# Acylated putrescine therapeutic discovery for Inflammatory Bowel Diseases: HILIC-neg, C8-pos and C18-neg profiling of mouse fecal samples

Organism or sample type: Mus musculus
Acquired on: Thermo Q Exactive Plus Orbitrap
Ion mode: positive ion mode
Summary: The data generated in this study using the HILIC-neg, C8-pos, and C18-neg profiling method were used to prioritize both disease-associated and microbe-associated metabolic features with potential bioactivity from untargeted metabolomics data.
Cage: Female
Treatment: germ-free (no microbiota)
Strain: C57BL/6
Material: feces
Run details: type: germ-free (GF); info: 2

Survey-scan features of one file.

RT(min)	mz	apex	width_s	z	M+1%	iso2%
6.79	528.140	2.2e5	6	-	-	-
6.80	698.175	5.9e5	7	3	64	-
6.80	854.631	3.3e5	8	-	-	-
6.80	549.902	2.2e5	8	-	-	-
6.81	615.115	2.3e5	6	-	-	-
6.81	629.791	2.2e5	8	-	-	-
6.81	644.467	2.2e5	7	-	-	-
6.81	575.765	5.6e5	8	1	25	-
6.81	598.432	3.4e5	4	-	-	-
6.81	855.132	3.0e5	9	2	70	-
6.82	561.090	5.3e5	9	3	94	-
6.82	697.840	4.7e5	8	-	-	-
6.82	629.122	3.1e5	7	3	115	-
6.82	612.433	2.4e5	5	1	32	-
6.82	619.696	2.3e5	6	-	-	-
6.82	630.465	2.2e5	5	1	54	-
6.82	425.341	1.1e6	4	1	31	-
6.82	653.453	8.7e5	5	1	44	13
6.82	667.415	7.7e5	5	-	-	-
6.82	683.165	4.7e5	7	1	41	-
6.82	661.398	4.2e5	5	1	35	-
6.82	644.132	4.1e5	7	-	-	-
6.82	614.447	3.5e5	5	3	105	-
6.82	561.759	2.8e5	8	-	-	-
6.82	608.689	2.4e5	5	2	51	-
6.82	601.453	2.4e5	3	-	-	-
6.82	447.323	2.4e5	5	1	35	-
6.83	575.467	2.2e5	13	1	45	-
6.83	615.402	5.8e5	6	1	43	16
6.83	433.331	5.2e5	9	-	-	-
6.83	669.158	4.2e5	8	-	-	-
6.83	597.682	2.5e5	2	-	-	-
6.83	352.357	2.4e5	4	1	27	-
6.83	549.410	2.3e5	5	1	47	-
6.84	567.420	9.8e5	5	-	-	-
6.84	424.333	9.2e5	4	-	-	-
6.84	832.617	4.2e5	8	2	85	-
6.84	668.419	3.3e5	5	-	-	-
6.84	729.386	2.8e5	5	1	45	-
6.84	586.430	2.8e5	6	-	-	-
6.84	643.433	2.7e5	6	1	32	-
6.84	936.763	2.4e5	6	1	58	-
6.84	668.823	7.1e5	7	-	-	-
6.84	683.499	5.6e5	6	3	70	-
6.85	811.106	9.4e5	9	2	54	-
6.85	546.415	8.7e5	10	1	24	-
6.85	423.326	7.4e5	5	-	-	-
6.85	547.083	4.3e5	11	-	-	-
6.85	585.430	6.2e5	7	-	-	-
6.85	599.771	3.1e5	8	-	-	-
6.85	625.425	2.2e5	8	-	-	-
6.85	721.846	2.2e5	7	-	-	-
6.85	668.489	6.7e5	6	-	-	-
6.85	597.430	3.1e5	6	-	-	-
6.85	833.620	2.2e5	7	-	-	-
6.86	653.814	6.2e5	8	3	109	-
6.86	810.604	9.9e5	9	-	-	-
6.86	624.445	5.3e5	3	1	44	-
6.86	707.506	2.8e5	6	-	-	-
6.87	546.749	9.2e5	10	-	-	-
6.88	586.676	3.6e5	7	2	36	-
6.88	654.483	4.3e5	7	-	-	-
6.89	761.213	2.5e5	8	3	142	-
6.89	586.927	2.3e5	7	-	-	-
6.89	453.370	7.3e5	4	1	33	-
6.89	413.378	5.5e5	5	1	32	-
6.89	600.106	2.8e5	10	-	-	-
6.89	423.344	2.4e5	4	-	-	-
6.89	575.669	3.3e5	6	-	-	-
6.90	639.139	7.9e5	7	3	88	-
6.90	552.428	9.9e5	4	-	-	-
6.90	625.132	4.6e5	7	-	-	-
6.90	575.419	2.4e5	7	2	83	-
6.91	564.663	3.1e5	7	-	-	-
6.91	692.496	2.3e5	7	-	-	-
6.92	599.447	1.0e6	3	1	52	9
6.92	746.539	3.0e5	7	3	135	-
6.92	663.145	2.6e5	8	-	-	-
6.92	463.378	2.6e5	7	-	-	-
6.93	624.465	6.1e5	7	3	133	-
6.93	516.478	4.0e5	4	1	34	-
6.93	732.532	3.5e5	6	-	-	-
6.93	553.657	3.2e5	9	2	44	-
6.93	564.413	2.7e5	6	2	87	-
6.93	439.355	2.7e5	5	1	33	-
6.93	682.577	2.6e5	4	1	53	-
6.93	905.665	2.6e5	7	-	-	-
6.93	732.198	5.4e5	8	1	17	-
6.93	677.821	2.4e5	7	3	119	-
6.94	609.788	6.5e5	9	-	-	-
6.94	553.406	2.9e5	6	2	64	-
6.95	717.522	5.3e5	8	-	-	-
6.95	731.863	3.7e5	7	1	42	-
6.95	663.480	3.3e5	8	-	-	-
6.95	531.393	2.3e5	7	-	-	-
6.95	610.122	7.7e5	9	1	10	-
6.95	610.456	3.9e5	9	-	-	-
6.95	542.400	2.3e5	7	-	-	-
6.96	595.447	7.2e5	9	3	57	-
6.96	906.166	2.9e5	7	-	-	-
6.96	717.857	3.5e5	7	-	-	-
6.96	648.469	3.1e5	8	1	32	-
6.97	633.794	3.1e5	9	-	-	-
6.97	542.650	2.9e5	7	-	-	-
6.97	595.112	7.7e5	9	-	-	-
6.97	623.200	3.1e5	5	-	-	-
6.97	883.653	3.1e5	9	1	58	-
6.97	648.804	2.8e5	9	3	68	-
6.97	542.901	2.2e5	7	-	-	-
6.97	634.206	2.2e5	7	-	-	-
6.98	717.188	4.7e5	7	1	38	-
6.98	634.129	3.8e5	9	-	-	-
6.99	702.512	5.0e5	8	1	40	-
6.99	703.181	4.2e5	7	-	-	-
6.99	419.329	3.4e5	3	-	-	-
6.99	884.153	3.0e5	8	-	-	-
6.99	531.644	2.2e5	9	2	38	-
7.00	580.437	7.4e5	9	-	-	-
7.00	581.106	4.2e5	9	-	-	-
7.00	702.847	5.8e5	8	-	-	-
7.01	615.368	3.1e5	8	-	-	-
7.01	634.461	3.0e5	7	-	-	-
7.01	520.637	2.5e5	7	-	-	-
7.01	687.837	5.8e5	9	1	35	-
7.01	580.772	7.0e5	10	-	-	-
7.02	566.096	1.2e6	10	3	61	-
7.02	839.626	9.4e5	10	2	97	-
7.02	393.334	5.5e5	3	1	23	-
7.02	814.526	4.9e5	4	1	47	16
7.02	400.379	4.8e5	4	1	24	-
7.02	861.639	4.4e5	9	2	91	-
7.02	399.399	4.3e5	4	1	37	-
7.02	579.462	4.1e5	4	1	34	-
7.02	590.180	3.4e5	8	-	-	-
7.02	612.193	2.9e5	6	2	54	-
7.02	520.386	2.3e5	5	2	68	-
7.02	457.404	2.3e5	5	1	40	-
7.02	688.171	7.0e5	8	3	64	-
7.02	422.386	3.9e5	4	1	18	-
7.02	611.943	2.5e5	6	-	-	-
7.02	795.571	2.5e5	5	-	-	-
7.03	673.830	5.4e5	8	-	-	-
7.03	862.642	2.6e5	7	-	-	-
7.03	405.313	2.8e5	4	1	24	-
7.04	421.383	1.1e6	5	-	-	-
7.04	673.161	6.5e5	9	3	122	-
7.04	374.371	4.3e5	4	-	-	-
7.04	600.936	2.7e5	7	1	22	-
7.04	692.468	2.5e5	5	-	-	-
7.04	598.495	2.5e5	4	-	-	-
7.04	390.394	1.2e6	4	1	26	-
7.04	840.629	5.3e5	9	-	-	-
7.04	578.923	3.1e5	7	-	-	-
7.04	485.360	2.8e5	5	1	31	-
7.04	608.432	2.7e5	4	1	39	-
7.04	674.165	2.6e5	7	-	-	-
7.05	445.368	3.5e5	4	-	-	-
7.05	619.119	3.4e5	7	3	102	-
7.05	590.430	2.5e5	7	-	-	-
7.05	658.486	7.7e5	9	3	114	-
7.05	601.187	2.9e5	7	-	-	-
7.06	934.641	9.5e5	4	1	62	22
7.06	939.596	4.2e5	4	-	-	-
7.06	363.343	3.6e5	5	-	-	-
7.06	505.404	2.6e5	3	1	43	-
7.06	575.422	3.8e5	4	1	32	-
7.06	447.383	3.0e5	4	-	-	-
7.06	780.561	2.5e5	5	3	144	-
7.07	553.440	3.8e5	4	1	33	-
7.07	765.886	3.0e5	7	3	121	-
7.07	589.929	3.1e5	6	-	-	-
7.07	940.599	2.5e5	3	-	-	-
7.07	712.177	2.3e5	6	-	-	-
7.08	464.410	5.2e5	4	-	-	-
7.08	643.811	1.0e6	9	3	96	-
7.08	568.167	4.3e5	6	-	-	-
7.08	469.365	4.1e5	4	-	-	-
7.08	567.917	2.9e5	8	-	-	-
7.09	579.174	4.6e5	5	2	37	-
7.09	751.210	4.0e5	7	-	-	-
7.09	935.188	2.8e5	9	1	31	-
7.09	579.425	2.6e5	9	-	-	-
7.09	697.503	2.6e5	7	3	66	-
7.09	956.699	2.3e5	8	2	91	-
7.09	629.135	9.7e5	9	3	101	-
7.09	556.910	3.0e5	7	-	-	-
7.10	751.879	3.0e5	8	-	-	-
7.11	751.545	4.7e5	7	-	-	-
7.11	498.346	3.7e5	11	-	-	-
7.11	644.814	2.4e5	9	-	-	-
7.11	449.154	5.5e5	113	-	-	-
7.11	409.347	4.1e5	5	1	29	-
7.11	557.161	3.5e5	8	2	48	-
7.11	557.412	2.9e5	7	-	-	-
7.11	934.686	2.8e5	6	1	58	-
7.13	629.804	7.4e5	9	-	-	-
7.13	682.827	2.9e5	7	-	-	-
7.13	614.460	1.0e6	9	3	104	-
7.13	721.859	5.9e5	8	1	39	-
7.13	736.535	5.2e5	6	3	102	-
